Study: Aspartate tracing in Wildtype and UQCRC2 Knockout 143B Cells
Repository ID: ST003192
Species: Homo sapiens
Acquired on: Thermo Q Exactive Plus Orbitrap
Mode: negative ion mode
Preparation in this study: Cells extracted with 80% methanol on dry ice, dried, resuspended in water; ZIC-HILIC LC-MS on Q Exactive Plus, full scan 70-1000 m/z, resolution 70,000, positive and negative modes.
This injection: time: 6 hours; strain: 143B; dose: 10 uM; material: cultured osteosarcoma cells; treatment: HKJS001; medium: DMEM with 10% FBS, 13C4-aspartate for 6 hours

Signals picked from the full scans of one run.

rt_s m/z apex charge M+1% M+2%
515 165.018 1.0e5 - - -
515 125.898 9.1e4 - - -
515 287.981 9.0e4 - - -
515 126.055 8.5e4 - - -
515 88.002 6.0e4 - - -
515 578.087 5.9e4 - - -
515 530.172 4.9e4 - - -
515 133.065 3.9e4 - - -
515 404.104 3.7e4 - - -
515 163.060 3.5e4 - - -
515 262.076 6.8e4 1 23 -
515 612.025 3.7e4 1 32 74
515 682.118 2.9e4 1 35 -
515 578.071 2.7e4 - - -
516 453.073 1.7e5 1 13 -
516 188.048 1.3e5 - - -
516 434.101 9.4e4 - - -
516 243.062 8.3e4 - - -
516 487.010 5.4e4 - - -
516 151.075 3.5e4 - - -
516 255.160 3.4e4 - - -
516 292.045 2.4e4 - - -
517 406.001 6.6e4 - - -
517 265.086 6.2e4 - - -
517 618.251 2.9e4 - - -
517 325.990 2.7e4 - - -
517 632.267 2.6e4 - - -
518 328.058 2.0e5 - - -
518 137.096 4.3e4 - - -
518 328.127 4.0e4 - - -
518 344.032 3.9e4 - - -
518 150.055 3.4e4 - - -
518 152.070 3.0e4 - - -
518 77.968 2.9e4 - - -
518 223.133 2.7e4 - - -
518 227.992 2.3e4 - - -
519 74.992 6.1e4 - - -
519 306.131 4.9e4 - - -
519 214.070 4.9e4 - - -
519 306.115 4.8e4 - - -
519 635.141 4.7e4 1 52 -
519 159.129 3.6e4 - - -
519 158.081 3.5e4 - - -
519 126.091 3.1e4 - - -
519 168.048 2.8e4 - - -
519 225.099 2.6e4 - - -
519 614.157 2.3e5 1 27 10
519 298.246 2.9e4 - - -
521 146.060 7.7e4 - - -
521 129.539 4.6e4 - - -
521 328.046 3.9e4 - - -
521 99.007 3.8e4 - - -
521 221.117 2.9e4 - - -
521 185.056 2.8e4 - - -
521 239.128 2.7e4 - - -
521 192.102 2.6e4 - - -
521 306.105 6.4e4 - - -
521 290.061 2.3e4 - - -
521 362.993 2.2e4 - - -
522 152.533 2.1e5 - - -
522 613.160 1.2e5 - - -
522 83.024 1.2e5 - - -
522 160.006 1.1e5 - - -
522 143.045 1.1e5 - - -
522 796.226 1.0e5 1 77 -
522 361.996 9.2e4 - - -
522 179.045 5.4e4 - - -
522 120.055 4.7e4 - - -
522 137.034 4.5e4 - - -
522 186.114 4.4e4 - - -
522 115.077 3.4e4 - - -
522 99.080 3.2e4 - - -
522 197.154 3.0e4 - - -
522 255.081 3.4e4 - - -
523 210.087 1.4e5 - - -
523 76.519 1.1e5 - - -
523 228.098 9.5e4 - - -
523 260.088 5.6e4 - - -
523 127.039 5.4e4 - - -
523 175.024 5.4e4 - - -
523 153.066 4.8e4 - - -
523 184.097 4.5e4 - - -
523 135.055 3.6e4 - - -
523 141.018 3.2e4 - - -
524 242.078 4.2e4 - - -
524 275.099 4.1e4 - - -
524 673.207 3.1e4 - - -
524 511.124 2.7e4 - - -
525 125.898 1.2e5 - - -
525 311.092 9.6e4 - - -
525 177.033 7.3e4 - - -
525 363.992 5.6e4 - - -
525 96.971 5.5e4 - - -
525 123.055 5.3e4 - - -
525 311.081 4.5e4 - - -
525 310.077 4.4e4 - - -
525 979.291 4.2e4 1 83 -
525 345.087 3.8e4 - - -
525 133.013 3.0e4 - - -
525 136.948 2.9e4 - - -
